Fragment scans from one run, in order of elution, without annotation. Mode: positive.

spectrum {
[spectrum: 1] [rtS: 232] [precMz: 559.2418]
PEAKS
156.0145 -> I=100
433.1551 -> I=80
559.2433 -> I=67
369.1863 -> I=51
201.1030 -> I=37
261.1221 -> I=33
260.1181 -> I=31
416.1306 -> I=21
516.2261 -> I=20
415.1456 -> I=19
391.1461 -> I=19
434.1596 -> I=18
368.2061 -> I=15
326.1907 -> I=15
}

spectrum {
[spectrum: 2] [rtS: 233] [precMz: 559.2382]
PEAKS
156.0146 -> I=100
433.1527 -> I=54
370.1877 -> I=40
369.1833 -> I=36
259.1091 -> I=30
260.1245 -> I=29
391.1259 -> I=22
540.2410 -> I=22
261.1437 -> I=21
531.7078 -> I=21
389.2180 -> I=19
391.1480 -> I=19
286.9730 -> I=18
327.1818 -> I=18
}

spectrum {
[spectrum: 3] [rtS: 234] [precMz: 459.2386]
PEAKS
459.2377 -> I=100
399.2187 -> I=21
382.2112 -> I=17
201.0918 -> I=16
161.0964 -> I=16
162.0561 -> I=13
377.2163 -> I=11
400.2158 -> I=11
260.9247 -> I=10
335.2181 -> I=10
353.1704 -> I=10
346.1824 -> I=10
438.1973 -> I=10
293.1850 -> I=9
}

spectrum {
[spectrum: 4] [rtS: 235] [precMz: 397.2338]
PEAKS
226.1084 -> I=100
208.1018 -> I=66
227.1158 -> I=17
166.0866 -> I=17
138.0548 -> I=15
395.2249 -> I=12
180.1039 -> I=11
149.0153 -> I=10
210.1049 -> I=10
397.2363 -> I=9
209.1044 -> I=8
337.2047 -> I=7
395.1869 -> I=7
226.0522 -> I=7
}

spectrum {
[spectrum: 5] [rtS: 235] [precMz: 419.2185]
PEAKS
419.2180 -> I=100
206.0418 -> I=41
417.2101 -> I=14
248.0865 -> I=12
317.9814 -> I=9
408.2156 -> I=9
108.0808 -> I=9
141.0740 -> I=8
195.1480 -> I=8
259.1327 -> I=8
218.0995 -> I=7
285.0964 -> I=7
93.0677 -> I=7
120.0792 -> I=7
}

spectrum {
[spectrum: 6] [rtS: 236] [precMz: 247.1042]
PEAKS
205.0774 -> I=100
198.0226 -> I=64
223.0852 -> I=64
161.9659 -> I=63
243.0633 -> I=59
99.9886 -> I=51
213.0710 -> I=51
88.0751 -> I=49
206.8898 -> I=47
84.9596 -> I=42
156.0074 -> I=41
176.9433 -> I=39
201.1134 -> I=39
235.9992 -> I=39
}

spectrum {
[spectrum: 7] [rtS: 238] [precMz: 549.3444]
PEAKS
549.3477 -> I=100
299.1794 -> I=75
300.1862 -> I=45
301.1875 -> I=17
425.2709 -> I=12
424.2677 -> I=11
420.4758 -> I=6
380.1792 -> I=6
424.1833 -> I=5
450.0438 -> I=5
282.1770 -> I=5
294.1802 -> I=5
544.3167 -> I=4
137.0842 -> I=4
}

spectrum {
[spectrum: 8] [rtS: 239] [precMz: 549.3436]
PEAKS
549.3446 -> I=100
300.1858 -> I=64
299.1781 -> I=49
425.2670 -> I=14
301.1897 -> I=12
302.1979 -> I=7
225.1414 -> I=6
271.1379 -> I=5
426.2762 -> I=5
241.1720 -> I=5
226.1442 -> I=4
424.2584 -> I=4
285.1563 -> I=4
133.9706 -> I=4
}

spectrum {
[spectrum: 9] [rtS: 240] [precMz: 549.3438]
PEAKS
549.3439 -> I=100
300.1846 -> I=60
299.1772 -> I=46
301.1917 -> I=14
425.2670 -> I=10
225.1415 -> I=6
227.1572 -> I=6
547.3646 -> I=6
226.1459 -> I=5
238.2160 -> I=4
271.1450 -> I=4
302.1932 -> I=4
285.1609 -> I=3
424.2401 -> I=3
}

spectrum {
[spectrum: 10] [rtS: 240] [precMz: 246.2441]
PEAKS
246.2455 -> I=100
166.0729 -> I=9
182.0288 -> I=9
222.8966 -> I=8
106.0862 -> I=8
171.9567 -> I=8
185.0106 -> I=7
85.0985 -> I=7
228.2319 -> I=7
131.9318 -> I=6
143.0905 -> I=6
158.9940 -> I=6
160.9980 -> I=6
189.0129 -> I=5
}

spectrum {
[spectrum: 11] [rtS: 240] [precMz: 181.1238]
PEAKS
181.1240 -> I=100
113.9669 -> I=18
135.1154 -> I=14
141.9681 -> I=14
164.1134 -> I=11
139.0783 -> I=10
163.1154 -> I=9
177.9754 -> I=9
137.1334 -> I=9
125.0724 -> I=8
108.0689 -> I=7
131.9770 -> I=6
121.1015 -> I=5
}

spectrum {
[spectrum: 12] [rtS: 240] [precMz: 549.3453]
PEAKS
549.3442 -> I=100
300.1855 -> I=53
299.1771 -> I=51
301.1888 -> I=14
425.2684 -> I=13
426.2714 -> I=7
241.1683 -> I=6
164.0728 -> I=3
285.1623 -> I=3
427.2811 -> I=3
547.3618 -> I=3
271.1477 -> I=3
302.1892 -> I=3
424.2654 -> I=3
}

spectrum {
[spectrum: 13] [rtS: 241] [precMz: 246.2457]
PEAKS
246.2434 -> I=100
228.2381 -> I=16
124.0891 -> I=11
223.0988 -> I=10
162.0634 -> I=9
228.1433 -> I=8
189.0458 -> I=8
88.0765 -> I=7
91.0581 -> I=7
221.9284 -> I=7
242.1369 -> I=7
141.0000 -> I=7
233.0617 -> I=7
119.0588 -> I=6
}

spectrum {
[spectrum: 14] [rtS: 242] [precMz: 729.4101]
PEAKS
499.2589 -> I=100
305.1279 -> I=45
500.2622 -> I=31
287.1181 -> I=23
269.1073 -> I=11
501.2680 -> I=5
517.2692 -> I=5
288.1195 -> I=4
}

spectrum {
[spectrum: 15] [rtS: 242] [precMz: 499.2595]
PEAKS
499.2570 -> I=100
305.1273 -> I=93
287.1184 -> I=82
269.1091 -> I=42
306.1327 -> I=14
251.0989 -> I=14
288.1199 -> I=12
323.1429 -> I=10
257.1098 -> I=7
243.0944 -> I=6
270.1099 -> I=4
289.1191 -> I=4
231.0910 -> I=4
307.1295 -> I=4
}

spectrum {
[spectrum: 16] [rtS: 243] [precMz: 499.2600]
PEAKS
499.2585 -> I=100
305.1281 -> I=87
287.1181 -> I=74
269.1086 -> I=34
306.1322 -> I=14
288.1214 -> I=8
497.3455 -> I=8
231.0975 -> I=8
261.1412 -> I=7
239.0993 -> I=7
215.0763 -> I=7
225.0720 -> I=7
490.2480 -> I=6
251.0958 -> I=6
}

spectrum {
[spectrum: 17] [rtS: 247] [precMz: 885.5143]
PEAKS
885.5185 -> I=100
760.4260 -> I=51
635.3464 -> I=43
343.1638 -> I=41
761.4268 -> I=20
509.2489 -> I=16
510.2533 -> I=11
177.0595 -> I=10
145.1102 -> I=10
695.0671 -> I=9
126.0973 -> I=8
718.3951 -> I=8
571.1862 -> I=8
883.4904 -> I=8
}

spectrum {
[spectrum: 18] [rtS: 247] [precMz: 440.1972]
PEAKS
177.0549 -> I=100
325.1073 -> I=19
145.0311 -> I=18
129.0689 -> I=12
126.0931 -> I=10
356.0113 -> I=9
136.0807 -> I=7
392.9727 -> I=7
134.0366 -> I=7
250.0596 -> I=6
384.1377 -> I=6
133.0684 -> I=6
359.2368 -> I=6
166.0812 -> I=6
}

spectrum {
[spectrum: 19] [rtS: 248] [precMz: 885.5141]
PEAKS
885.5102 -> I=100
635.3441 -> I=30
760.4283 -> I=29
343.1686 -> I=27
510.2665 -> I=16
761.4354 -> I=10
344.1805 -> I=7
636.3488 -> I=7
562.3068 -> I=5
635.2777 -> I=5
767.6505 -> I=5
883.4995 -> I=5
378.2142 -> I=4
637.3451 -> I=4
}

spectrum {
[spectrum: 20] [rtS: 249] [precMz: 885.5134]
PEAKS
885.5096 -> I=100
635.3454 -> I=29
760.4352 -> I=20
636.3499 -> I=18
343.1667 -> I=16
510.2581 -> I=14
761.4415 -> I=10
344.1646 -> I=8
883.5018 -> I=7
468.2540 -> I=6
762.4280 -> I=5
345.1889 -> I=5
637.3386 -> I=5
469.2482 -> I=5
}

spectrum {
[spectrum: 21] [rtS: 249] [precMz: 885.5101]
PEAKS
885.5155 -> I=100
635.3470 -> I=32
760.4243 -> I=24
761.4317 -> I=14
343.1667 -> I=13
510.2612 -> I=7
883.5013 -> I=5
344.1664 -> I=5
711.5903 -> I=5
636.3639 -> I=4
150.0939 -> I=4
581.2703 -> I=4
527.4576 -> I=4
617.1927 -> I=3
}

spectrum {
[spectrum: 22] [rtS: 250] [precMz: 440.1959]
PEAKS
177.0551 -> I=100
145.0309 -> I=35
308.0761 -> I=16
149.0589 -> I=8
421.2299 -> I=8
205.0375 -> I=7
399.8955 -> I=7
264.1299 -> I=7
358.1232 -> I=7
412.2197 -> I=7
299.0989 -> I=6
117.0371 -> I=6
178.0704 -> I=6
265.1580 -> I=6
}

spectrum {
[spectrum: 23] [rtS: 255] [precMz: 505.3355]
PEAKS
505.3380 -> I=100
444.3137 -> I=24
273.2214 -> I=11
445.3229 -> I=10
376.9442 -> I=9
399.1182 -> I=9
428.0919 -> I=7
477.1535 -> I=6
296.8683 -> I=6
196.0994 -> I=6
378.0824 -> I=6
463.0476 -> I=6
255.2216 -> I=5
141.0744 -> I=5
}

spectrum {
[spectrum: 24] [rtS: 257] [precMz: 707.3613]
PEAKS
707.3688 -> I=100
582.2839 -> I=31
622.1262 -> I=20
644.0491 -> I=14
219.0846 -> I=13
113.0727 -> I=13
457.1971 -> I=12
388.1270 -> I=12
434.2374 -> I=12
479.1852 -> I=12
642.7682 -> I=12
617.1614 -> I=12
492.8917 -> I=11
150.0908 -> I=11
}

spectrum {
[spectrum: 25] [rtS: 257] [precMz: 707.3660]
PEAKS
707.3651 -> I=100
582.2767 -> I=30
644.0083 -> I=30
595.3508 -> I=15
596.3483 -> I=14
353.1508 -> I=13
589.2394 -> I=12
290.0963 -> I=12
397.1787 -> I=12
439.1940 -> I=11
650.6847 -> I=11
182.0975 -> I=11
519.2766 -> I=10
705.2826 -> I=10
}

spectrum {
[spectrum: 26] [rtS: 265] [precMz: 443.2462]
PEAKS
443.2440 -> I=100
425.2292 -> I=22
389.2115 -> I=14
407.2275 -> I=13
191.0551 -> I=12
95.0527 -> I=11
159.0908 -> I=11
99.0435 -> I=10
441.3057 -> I=9
285.1872 -> I=8
236.1540 -> I=8
260.9751 -> I=8
353.7364 -> I=8
165.0733 -> I=8
}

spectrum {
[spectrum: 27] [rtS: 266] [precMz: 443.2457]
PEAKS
443.2433 -> I=100
407.2235 -> I=21
389.2203 -> I=16
425.2303 -> I=11
99.0443 -> I=9
205.1201 -> I=7
209.1564 -> I=6
147.0799 -> I=6
223.1138 -> I=6
281.1562 -> I=6
337.1389 -> I=6
388.9973 -> I=5
259.1398 -> I=5
201.1268 -> I=5
}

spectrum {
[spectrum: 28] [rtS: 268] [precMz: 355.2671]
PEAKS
355.2663 -> I=100
337.2637 -> I=22
305.1440 -> I=12
274.1697 -> I=10
353.2639 -> I=10
83.0701 -> I=10
243.0955 -> I=10
347.8171 -> I=9
147.1185 -> I=9
339.2525 -> I=9
277.1517 -> I=9
313.9058 -> I=8
333.0017 -> I=8
337.2136 -> I=8
}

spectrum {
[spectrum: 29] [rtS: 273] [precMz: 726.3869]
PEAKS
726.3885 -> I=100
541.2828 -> I=14
601.3093 -> I=11
344.1779 -> I=10
309.1316 -> I=10
458.2125 -> I=8
416.1956 -> I=8
601.2693 -> I=7
285.1707 -> I=7
342.1636 -> I=6
398.1934 -> I=6
309.9482 -> I=5
469.2549 -> I=5
666.3524 -> I=5
}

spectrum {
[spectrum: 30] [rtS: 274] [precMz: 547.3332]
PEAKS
422.2451 -> I=100
255.1526 -> I=45
423.2523 -> I=21
362.2214 -> I=18
167.1119 -> I=17
228.9969 -> I=17
527.2122 -> I=17
211.1219 -> I=14
240.1323 -> I=14
121.0905 -> I=13
484.9068 -> I=12
545.3539 -> I=11
472.9785 -> I=11
146.9966 -> I=10
}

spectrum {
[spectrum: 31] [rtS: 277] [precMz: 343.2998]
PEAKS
240.2367 -> I=100
163.0852 -> I=17
240.1960 -> I=14
122.0340 -> I=13
282.2950 -> I=13
184.0941 -> I=9
139.0772 -> I=7
212.9165 -> I=7
319.9688 -> I=7
320.0508 -> I=7
325.2076 -> I=7
238.1782 -> I=7
294.9640 -> I=7
322.0249 -> I=7
}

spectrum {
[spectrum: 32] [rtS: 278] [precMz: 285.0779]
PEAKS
285.0766 -> I=100
163.0396 -> I=9
204.1190 -> I=9
115.0553 -> I=8
83.0502 -> I=7
106.0369 -> I=7
268.9573 -> I=7
207.1415 -> I=6
266.1587 -> I=6
135.1203 -> I=6
253.1140 -> I=6
257.0867 -> I=6
122.1047 -> I=6
178.0026 -> I=6
}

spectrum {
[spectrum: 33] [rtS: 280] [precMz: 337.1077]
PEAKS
337.1035 -> I=100
331.2197 -> I=14
258.0675 -> I=12
333.1482 -> I=11
292.9895 -> I=8
320.8904 -> I=8
127.1482 -> I=7
134.0973 -> I=7
238.0008 -> I=7
238.9492 -> I=7
325.1602 -> I=7
278.1348 -> I=6
333.0872 -> I=6
335.2226 -> I=6
}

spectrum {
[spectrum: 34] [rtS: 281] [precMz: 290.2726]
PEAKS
290.2708 -> I=100
242.2457 -> I=12
120.1361 -> I=11
98.9763 -> I=10
178.1298 -> I=9
128.9864 -> I=9
163.0829 -> I=9
242.2285 -> I=9
255.9599 -> I=9
273.1428 -> I=9
287.1683 -> I=9
216.8883 -> I=8
181.1085 -> I=7
131.0563 -> I=7
}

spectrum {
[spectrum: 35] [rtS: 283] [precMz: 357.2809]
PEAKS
357.2837 -> I=100
161.1337 -> I=25
133.1027 -> I=21
221.1554 -> I=15
175.1488 -> I=13
121.1070 -> I=13
95.0882 -> I=12
135.1159 -> I=11
288.9233 -> I=11
207.1415 -> I=11
247.1694 -> I=11
284.6866 -> I=11
249.1902 -> I=10
149.1349 -> I=10
}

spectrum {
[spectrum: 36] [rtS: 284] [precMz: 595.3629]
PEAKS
180.1032 -> I=100
305.1862 -> I=31
345.1827 -> I=12
346.1853 -> I=11
470.2687 -> I=11
181.1083 -> I=10
180.0784 -> I=8
306.1877 -> I=4
}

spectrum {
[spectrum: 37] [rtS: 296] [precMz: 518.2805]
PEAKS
495.2660 -> I=100
431.2473 -> I=65
413.2376 -> I=51
467.2693 -> I=42
449.2581 -> I=28
414.2430 -> I=24
496.2554 -> I=23
432.2545 -> I=21
496.2879 -> I=13
513.2697 -> I=12
450.2585 -> I=11
395.2314 -> I=10
401.2146 -> I=9
515.4060 -> I=9
}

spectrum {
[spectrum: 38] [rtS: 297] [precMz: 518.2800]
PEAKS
495.2618 -> I=100
467.2684 -> I=93
449.2591 -> I=82
431.2476 -> I=80
468.2713 -> I=44
465.2529 -> I=41
413.2367 -> I=32
450.2671 -> I=30
395.2242 -> I=24
466.2680 -> I=24
513.2783 -> I=22
447.2425 -> I=21
496.2727 -> I=17
432.2577 -> I=15
}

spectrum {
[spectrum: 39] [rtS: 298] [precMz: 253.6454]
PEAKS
224.1247 -> I=100
233.1326 -> I=65
245.1463 -> I=47
215.1259 -> I=38
145.1026 -> I=24
93.0739 -> I=17
215.1019 -> I=17
130.0459 -> I=16
136.0642 -> I=14
202.1274 -> I=14
194.1006 -> I=14
243.2823 -> I=14
157.0052 -> I=13
201.0580 -> I=13
}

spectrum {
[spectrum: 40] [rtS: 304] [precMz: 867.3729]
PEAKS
453.1720 -> I=100
437.1951 -> I=17
454.1779 -> I=15
842.9549 -> I=12
799.6780 -> I=11
608.5236 -> I=11
487.2000 -> I=11
787.3975 -> I=11
440.2150 -> I=10
533.1585 -> I=10
297.2440 -> I=9
566.6872 -> I=9
593.2684 -> I=9
851.0131 -> I=9
}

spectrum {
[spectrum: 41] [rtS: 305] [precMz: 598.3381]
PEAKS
208.0618 -> I=100
162.0558 -> I=80
190.0517 -> I=24
595.3479 -> I=20
163.0592 -> I=12
355.2610 -> I=11
346.1899 -> I=11
209.0618 -> I=11
191.0300 -> I=11
191.0501 -> I=10
99.0474 -> I=8
450.4602 -> I=8
345.1861 -> I=8
459.9985 -> I=7
}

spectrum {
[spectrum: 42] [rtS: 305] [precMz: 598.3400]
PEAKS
208.0607 -> I=100
595.3493 -> I=41
355.2666 -> I=37
162.0560 -> I=28
596.3516 -> I=19
345.1785 -> I=18
209.0671 -> I=17
470.2841 -> I=15
190.0505 -> I=13
562.3179 -> I=11
471.2655 -> I=10
180.1093 -> I=8
399.1389 -> I=8
215.1404 -> I=7
}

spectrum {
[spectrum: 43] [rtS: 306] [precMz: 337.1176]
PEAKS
331.2068 -> I=100
166.0623 -> I=87
301.1283 -> I=82
194.9535 -> I=77
98.9753 -> I=72
289.1900 -> I=72
333.1343 -> I=72
195.1457 -> I=69
215.1814 -> I=64
163.0133 -> I=62
172.9501 -> I=62
205.1229 -> I=62
325.1218 -> I=62
298.1302 -> I=59
}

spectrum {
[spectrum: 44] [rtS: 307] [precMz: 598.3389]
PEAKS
208.0616 -> I=100
162.0578 -> I=46
355.2643 -> I=41
595.3519 -> I=16
209.0688 -> I=13
345.1839 -> I=12
356.2725 -> I=11
190.0508 -> I=9
293.2754 -> I=6
596.3542 -> I=5
562.3193 -> I=5
162.0838 -> I=5
272.1543 -> I=5
533.9520 -> I=5
}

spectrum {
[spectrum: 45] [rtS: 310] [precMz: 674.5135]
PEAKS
653.4865 -> I=100
175.1314 -> I=90
339.3465 -> I=54
273.1440 -> I=53
303.2116 -> I=53
609.9064 -> I=53
353.2730 -> I=51
387.2852 -> I=49
433.9305 -> I=49
538.5642 -> I=47
564.4304 -> I=46
630.9733 -> I=46
175.9876 -> I=44
427.3846 -> I=44
}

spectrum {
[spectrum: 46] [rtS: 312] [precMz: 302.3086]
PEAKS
302.3096 -> I=100
88.0401 -> I=20
107.0917 -> I=11
276.0487 -> I=9
249.9095 -> I=9
229.1431 -> I=8
284.2936 -> I=8
142.0337 -> I=7
207.0341 -> I=7
246.0651 -> I=7
273.1669 -> I=7
180.0474 -> I=7
136.9285 -> I=7
148.1270 -> I=7
}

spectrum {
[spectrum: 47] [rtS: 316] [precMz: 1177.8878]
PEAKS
357.2815 -> I=100
785.5950 -> I=36
358.2848 -> I=26
786.5990 -> I=17
375.2917 -> I=13
339.2708 -> I=6
787.6022 -> I=5
}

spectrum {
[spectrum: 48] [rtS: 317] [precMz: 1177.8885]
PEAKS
357.2812 -> I=100
785.5956 -> I=55
786.5978 -> I=30
358.2844 -> I=26
375.2902 -> I=14
787.5991 -> I=6
339.2736 -> I=6
359.2872 -> I=5
}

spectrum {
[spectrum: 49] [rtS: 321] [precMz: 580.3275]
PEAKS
162.0582 -> I=100
208.0601 -> I=59
355.2642 -> I=19
210.0618 -> I=17
190.0496 -> I=14
530.2910 -> I=13
578.1948 -> I=12
261.0856 -> I=11
403.1996 -> I=11
313.1963 -> I=11
201.1633 -> I=10
562.3555 -> I=10
441.1453 -> I=10
199.1428 -> I=10
}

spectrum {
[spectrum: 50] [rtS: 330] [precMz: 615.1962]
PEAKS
615.1932 -> I=100
557.1938 -> I=18
486.1540 -> I=15
587.2059 -> I=13
485.1448 -> I=11
585.1780 -> I=11
456.1329 -> I=10
584.1714 -> I=10
286.0698 -> I=10
515.1464 -> I=8
487.1454 -> I=8
420.3737 -> I=8
482.1392 -> I=8
346.6635 -> I=7
}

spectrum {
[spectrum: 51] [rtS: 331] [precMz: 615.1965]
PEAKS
615.1973 -> I=100
484.1549 -> I=21
286.0669 -> I=17
587.1859 -> I=17
584.1801 -> I=13
483.1496 -> I=12
584.3607 -> I=12
455.1207 -> I=12
140.0704 -> I=11
293.1946 -> I=11
459.1234 -> I=11
470.1440 -> I=11
586.1729 -> I=10
543.1375 -> I=10
}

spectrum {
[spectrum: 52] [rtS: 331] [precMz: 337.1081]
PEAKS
337.1074 -> I=100
259.1072 -> I=11
318.1461 -> I=11
335.2150 -> I=10
232.9272 -> I=10
249.0363 -> I=8
300.1420 -> I=8
160.9253 -> I=8
218.1151 -> I=8
299.1091 -> I=7
116.0060 -> I=7
278.0995 -> I=6
278.9096 -> I=6
215.0385 -> I=6
}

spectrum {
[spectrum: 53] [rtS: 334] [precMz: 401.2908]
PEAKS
401.2924 -> I=100
140.0682 -> I=10
378.6698 -> I=10
356.9436 -> I=10
219.0221 -> I=9
179.0237 -> I=9
240.9468 -> I=8
330.2148 -> I=8
115.0390 -> I=8
171.1230 -> I=8
188.9267 -> I=8
215.0239 -> I=8
294.1334 -> I=8
197.0137 -> I=7
}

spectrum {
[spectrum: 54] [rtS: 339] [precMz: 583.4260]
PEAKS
583.4268 -> I=100
329.2039 -> I=99
311.1924 -> I=56
347.2161 -> I=43
313.2744 -> I=18
348.2095 -> I=17
330.2065 -> I=12
534.0432 -> I=10
190.0491 -> I=8
293.1871 -> I=8
349.2223 -> I=8
239.0384 -> I=7
523.1714 -> I=7
321.1193 -> I=7
}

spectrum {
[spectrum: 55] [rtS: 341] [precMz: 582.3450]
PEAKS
208.0625 -> I=100
162.0570 -> I=45
357.2808 -> I=22
209.0659 -> I=12
190.0501 -> I=10
163.0603 -> I=7
}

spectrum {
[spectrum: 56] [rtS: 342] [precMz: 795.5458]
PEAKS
795.5439 -> I=100
530.6639 -> I=3
725.7657 -> I=3
555.6037 -> I=3
176.1437 -> I=2
332.0955 -> I=2
531.2642 -> I=2
577.7521 -> I=2
184.0726 -> I=2
329.1737 -> I=2
527.3006 -> I=2
660.2045 -> I=2
136.9012 -> I=2
136.9193 -> I=2
}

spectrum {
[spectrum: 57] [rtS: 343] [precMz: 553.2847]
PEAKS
553.2850 -> I=100
525.3061 -> I=16
535.2747 -> I=12
451.2272 -> I=11
508.2515 -> I=10
522.2740 -> I=10
283.0063 -> I=8
497.2425 -> I=8
523.2685 -> I=8
526.2936 -> I=7
295.0789 -> I=7
401.0706 -> I=7
548.9864 -> I=7
157.0803 -> I=6
}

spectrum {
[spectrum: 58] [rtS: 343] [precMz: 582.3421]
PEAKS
162.0567 -> I=100
208.0629 -> I=99
357.2841 -> I=20
209.0668 -> I=14
190.0499 -> I=13
358.2799 -> I=8
564.3389 -> I=6
194.1134 -> I=5
313.2694 -> I=5
487.0940 -> I=5
182.0922 -> I=4
203.1569 -> I=4
501.2386 -> I=4
532.3145 -> I=4
}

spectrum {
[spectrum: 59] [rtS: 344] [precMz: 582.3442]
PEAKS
208.0623 -> I=100
162.0578 -> I=67
190.0538 -> I=20
532.3041 -> I=12
163.0630 -> I=10
564.3219 -> I=7
140.0725 -> I=6
209.0662 -> I=6
158.0838 -> I=6
144.0470 -> I=5
580.4059 -> I=5
357.2841 -> I=5
538.2565 -> I=4
}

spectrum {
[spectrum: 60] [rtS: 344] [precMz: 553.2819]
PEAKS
553.2840 -> I=100
525.2823 -> I=27
406.2208 -> I=16
522.2576 -> I=15
517.3247 -> I=15
151.0228 -> I=14
369.3246 -> I=14
422.2289 -> I=12
292.1917 -> I=12
507.0233 -> I=12
529.4301 -> I=12
484.1039 -> I=11
492.2608 -> I=11
423.2516 -> I=11
}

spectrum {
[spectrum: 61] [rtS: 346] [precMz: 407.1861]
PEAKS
407.1827 -> I=100
255.0395 -> I=18
305.1835 -> I=12
359.2459 -> I=12
303.9902 -> I=12
368.6656 -> I=12
405.2689 -> I=11
267.1792 -> I=11
258.1165 -> I=10
360.0975 -> I=10
209.0869 -> I=9
388.2354 -> I=9
282.1161 -> I=9
91.0541 -> I=8
}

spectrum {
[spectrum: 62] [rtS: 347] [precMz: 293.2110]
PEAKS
293.2096 -> I=100
157.0878 -> I=12
253.2381 -> I=9
121.0465 -> I=8
168.1045 -> I=8
279.1179 -> I=8
272.1340 -> I=8
221.1153 -> I=7
147.0479 -> I=7
290.2025 -> I=7
151.1026 -> I=7
251.1648 -> I=7
236.2077 -> I=6
247.0148 -> I=6
}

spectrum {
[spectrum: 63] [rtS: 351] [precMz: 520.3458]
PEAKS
520.3441 -> I=100
184.0755 -> I=87
104.1087 -> I=24
125.0003 -> I=17
142.0314 -> I=9
86.0931 -> I=7
502.3170 -> I=6
364.2235 -> I=6
163.0182 -> I=5
416.0127 -> I=5
479.1337 -> I=5
439.0093 -> I=5
186.0798 -> I=5
481.3131 -> I=5
}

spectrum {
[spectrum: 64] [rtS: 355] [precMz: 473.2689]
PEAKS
433.2361 -> I=100
313.2798 -> I=37
299.2617 -> I=26
260.1822 -> I=18
435.2220 -> I=18
467.2237 -> I=17
149.0827 -> I=16
109.0988 -> I=15
120.9672 -> I=15
267.1183 -> I=15
175.0302 -> I=14
202.9913 -> I=14
287.0779 -> I=14
441.2693 -> I=14
}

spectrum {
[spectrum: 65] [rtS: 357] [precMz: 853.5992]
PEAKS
337.0907 -> I=100
311.1234 -> I=67
123.0354 -> I=65
283.1762 -> I=65
533.9806 -> I=65
591.1582 -> I=65
382.9298 -> I=63
610.0720 -> I=63
313.2707 -> I=61
482.6611 -> I=61
829.4305 -> I=59
383.2054 -> I=57
546.3575 -> I=57
600.2682 -> I=57
}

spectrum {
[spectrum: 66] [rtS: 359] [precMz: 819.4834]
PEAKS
421.2377 -> I=100
184.0753 -> I=32
422.2367 -> I=25
477.2843 -> I=19
236.0893 -> I=11
318.0643 -> I=11
572.7350 -> I=11
350.0824 -> I=10
419.7388 -> I=10
436.1666 -> I=10
711.2838 -> I=10
509.3075 -> I=9
784.9128 -> I=9
263.0900 -> I=9
}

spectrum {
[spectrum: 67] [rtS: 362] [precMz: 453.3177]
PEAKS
313.2776 -> I=100
314.2802 -> I=20
282.2780 -> I=13
453.3207 -> I=12
436.2819 -> I=12
283.2869 -> I=8
216.0636 -> I=6
437.2985 -> I=5
393.2431 -> I=4
}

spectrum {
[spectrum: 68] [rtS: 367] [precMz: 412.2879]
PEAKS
412.2868 -> I=100
348.2870 -> I=15
149.0953 -> I=7
304.2641 -> I=7
208.1420 -> I=6
345.7196 -> I=6
157.1052 -> I=5
367.0682 -> I=5
83.0861 -> I=5
164.1049 -> I=4
337.1049 -> I=4
222.9778 -> I=4
204.1417 -> I=4
387.1936 -> I=4
}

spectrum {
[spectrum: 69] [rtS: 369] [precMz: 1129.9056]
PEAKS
359.2974 -> I=100
753.6069 -> I=28
360.3011 -> I=25
754.6104 -> I=15
341.2856 -> I=10
323.2768 -> I=7
735.5963 -> I=6
249.1862 -> I=5
209.1560 -> I=5
149.1339 -> I=5
163.1502 -> I=5
195.1403 -> I=5
177.1655 -> I=4
}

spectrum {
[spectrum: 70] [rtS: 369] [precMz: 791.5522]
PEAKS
451.2765 -> I=100
433.2650 -> I=64
791.5510 -> I=62
415.2567 -> I=37
452.2793 -> I=32
434.2707 -> I=19
397.2451 -> I=18
359.3009 -> I=10
416.2509 -> I=7
557.4095 -> I=4
398.2544 -> I=4
184.0740 -> I=4
}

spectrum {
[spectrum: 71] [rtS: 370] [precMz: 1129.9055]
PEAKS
359.2970 -> I=100
753.6058 -> I=38
360.3008 -> I=28
754.6065 -> I=18
341.2885 -> I=14
735.5925 -> I=10
195.1415 -> I=6
755.6054 -> I=5
149.1344 -> I=5
323.2783 -> I=5
249.1877 -> I=4
}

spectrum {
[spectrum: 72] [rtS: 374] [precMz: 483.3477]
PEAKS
339.2940 -> I=100
340.2965 -> I=87
480.3299 -> I=51
481.3060 -> I=46
308.2993 -> I=44
173.0216 -> I=41
314.2712 -> I=35
462.2650 -> I=35
249.2298 -> I=32
437.0958 -> I=32
466.2899 -> I=31
172.9487 -> I=26
417.7184 -> I=25
124.9418 -> I=24
}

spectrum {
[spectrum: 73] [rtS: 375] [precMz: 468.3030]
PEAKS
327.2914 -> I=100
299.2592 -> I=36
328.2933 -> I=29
216.0617 -> I=15
339.7238 -> I=8
162.9505 -> I=8
103.0207 -> I=8
271.2623 -> I=8
450.2884 -> I=8
365.3030 -> I=7
399.2041 -> I=7
117.0877 -> I=7
407.2602 -> I=7
143.0300 -> I=7
}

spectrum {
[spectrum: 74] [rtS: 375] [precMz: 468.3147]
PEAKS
327.2949 -> I=100
468.3115 -> I=73
299.2608 -> I=25
296.2946 -> I=20
451.2912 -> I=20
293.3053 -> I=14
447.2230 -> I=13
465.3185 -> I=12
149.0954 -> I=11
407.2572 -> I=10
328.3015 -> I=10
450.2951 -> I=9
353.2442 -> I=9
466.3488 -> I=8
}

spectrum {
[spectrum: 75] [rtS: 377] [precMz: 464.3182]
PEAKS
464.3174 -> I=100
292.3038 -> I=45
446.3006 -> I=15
327.2942 -> I=14
310.3198 -> I=10
450.2933 -> I=10
155.0122 -> I=9
292.2682 -> I=8
149.1000 -> I=8
173.0205 -> I=6
101.0706 -> I=6
256.9576 -> I=5
415.2403 -> I=5
185.0507 -> I=5
}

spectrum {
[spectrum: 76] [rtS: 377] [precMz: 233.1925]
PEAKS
233.1910 -> I=100
217.1634 -> I=21
211.2095 -> I=7
133.1058 -> I=7
211.1240 -> I=5
152.9934 -> I=4
220.1295 -> I=4
201.1057 -> I=4
113.0985 -> I=4
160.1268 -> I=4
185.0329 -> I=3
189.1356 -> I=3
190.0352 -> I=3
197.1345 -> I=3
}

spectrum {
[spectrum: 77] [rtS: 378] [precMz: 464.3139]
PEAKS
464.3195 -> I=100
292.3034 -> I=44
327.2945 -> I=17
310.3166 -> I=16
450.3012 -> I=9
445.3402 -> I=9
142.0267 -> I=8
255.1771 -> I=7
292.1385 -> I=7
446.3124 -> I=7
146.0058 -> I=6
390.2750 -> I=6
447.3077 -> I=6
462.3000 -> I=5
}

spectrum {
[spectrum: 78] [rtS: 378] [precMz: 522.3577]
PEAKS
522.3608 -> I=100
184.0758 -> I=66
104.1089 -> I=37
341.3080 -> I=29
185.0766 -> I=28
123.1201 -> I=25
142.0292 -> I=14
226.8716 -> I=14
290.8865 -> I=14
520.2127 -> I=14
481.5020 -> I=13
421.2856 -> I=13
117.0750 -> I=12
493.3404 -> I=11
}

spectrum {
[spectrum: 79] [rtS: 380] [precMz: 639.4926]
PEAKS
639.4868 -> I=100
339.2232 -> I=93
357.2334 -> I=92
375.2449 -> I=38
321.2147 -> I=30
358.2354 -> I=25
340.2292 -> I=24
376.2513 -> I=16
341.2235 -> I=5
357.1724 -> I=4
}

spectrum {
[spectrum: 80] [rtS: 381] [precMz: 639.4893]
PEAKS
357.2328 -> I=100
339.2228 -> I=87
639.4908 -> I=76
375.2430 -> I=41
358.2381 -> I=20
340.2272 -> I=13
321.2113 -> I=13
376.2493 -> I=9
359.2374 -> I=4
343.2128 -> I=4
}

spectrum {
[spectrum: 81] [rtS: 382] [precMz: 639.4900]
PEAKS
639.4908 -> I=100
357.2343 -> I=78
339.2208 -> I=67
375.2424 -> I=27
340.2318 -> I=18
355.7534 -> I=14
358.2278 -> I=11
223.1407 -> I=10
351.1990 -> I=10
321.2099 -> I=9
459.1169 -> I=9
220.1061 -> I=9
619.1904 -> I=9
373.2310 -> I=8
}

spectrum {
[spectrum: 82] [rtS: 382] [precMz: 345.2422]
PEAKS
345.2441 -> I=100
326.3099 -> I=11
326.2760 -> I=10
95.0872 -> I=9
109.1025 -> I=8
227.1897 -> I=7
325.3224 -> I=7
327.3068 -> I=7
125.0855 -> I=5
125.1327 -> I=5
145.1005 -> I=5
318.9447 -> I=5
200.9081 -> I=5
284.2466 -> I=5
}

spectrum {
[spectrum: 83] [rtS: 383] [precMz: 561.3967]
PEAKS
561.3960 -> I=100
156.0150 -> I=6
477.2323 -> I=6
333.6630 -> I=6
355.2086 -> I=5
520.5371 -> I=5
518.2108 -> I=5
252.1789 -> I=5
549.8241 -> I=5
530.5410 -> I=5
204.0714 -> I=4
304.0725 -> I=4
525.1917 -> I=4
250.9448 -> I=4
}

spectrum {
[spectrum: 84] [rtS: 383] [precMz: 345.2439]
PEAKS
345.2419 -> I=100
326.3117 -> I=22
284.2982 -> I=20
317.1867 -> I=19
267.2855 -> I=17
206.1093 -> I=14
328.3034 -> I=11
116.0203 -> I=10
125.0009 -> I=10
204.0629 -> I=10
329.2918 -> I=10
83.0513 -> I=9
256.0842 -> I=9
127.1111 -> I=8
}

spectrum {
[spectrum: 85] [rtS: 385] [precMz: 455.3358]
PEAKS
455.3390 -> I=100
313.2741 -> I=33
282.2824 -> I=16
314.3071 -> I=10
437.9016 -> I=8
155.0131 -> I=8
280.3020 -> I=8
355.2125 -> I=8
313.2403 -> I=8
317.1017 -> I=7
216.0653 -> I=7
431.3080 -> I=7
321.2198 -> I=6
240.1514 -> I=6
}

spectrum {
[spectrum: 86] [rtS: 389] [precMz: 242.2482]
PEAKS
130.1230 -> I=100
196.1515 -> I=76
85.0987 -> I=74
240.2028 -> I=57
225.1703 -> I=55
199.9853 -> I=52
209.0425 -> I=52
222.0452 -> I=50
129.0739 -> I=40
}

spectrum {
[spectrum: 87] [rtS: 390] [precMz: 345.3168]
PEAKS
343.2235 -> I=100
266.2893 -> I=37
345.3204 -> I=30
326.3047 -> I=28
284.3009 -> I=18
178.1686 -> I=17
327.2759 -> I=14
97.1036 -> I=14
261.0388 -> I=8
308.3008 -> I=8
214.1787 -> I=8
150.1360 -> I=7
302.8121 -> I=7
109.1064 -> I=7
}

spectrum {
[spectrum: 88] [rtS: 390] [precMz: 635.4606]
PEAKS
355.2189 -> I=100
635.4575 -> I=92
373.2278 -> I=83
356.2211 -> I=28
337.2099 -> I=19
374.2326 -> I=16
337.1086 -> I=12
343.2264 -> I=5
338.2152 -> I=5
357.2191 -> I=4
}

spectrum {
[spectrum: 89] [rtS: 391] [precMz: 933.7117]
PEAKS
635.4589 -> I=100
355.2186 -> I=50
636.4627 -> I=35
373.2294 -> I=31
343.2237 -> I=27
337.2091 -> I=14
356.2203 -> I=9
637.4635 -> I=7
374.2335 -> I=5
}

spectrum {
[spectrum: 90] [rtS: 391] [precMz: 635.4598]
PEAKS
355.2190 -> I=100
635.4592 -> I=54
373.2287 -> I=52
337.1091 -> I=19
337.2068 -> I=18
374.2292 -> I=12
321.2446 -> I=11
356.2199 -> I=10
338.2105 -> I=5
357.2266 -> I=5
}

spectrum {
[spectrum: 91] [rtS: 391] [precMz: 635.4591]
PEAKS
355.2192 -> I=100
635.4614 -> I=93
373.2300 -> I=57
321.2435 -> I=38
356.2209 -> I=27
337.1070 -> I=25
337.2079 -> I=15
374.2333 -> I=14
355.1817 -> I=12
357.2220 -> I=6
225.1625 -> I=5
322.2438 -> I=5
486.3401 -> I=5
593.4736 -> I=5
}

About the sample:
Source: Homo sapiens
MS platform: impact
Sample: method: C18 reverse phase, ESI positive, Maxis Impact HD; time: day 24; material: feces; clinical group: healthy; extract: ethanol-water (9:1)
Project: Malawi Legume Study
Tags: Stool, metabolomics
Accession: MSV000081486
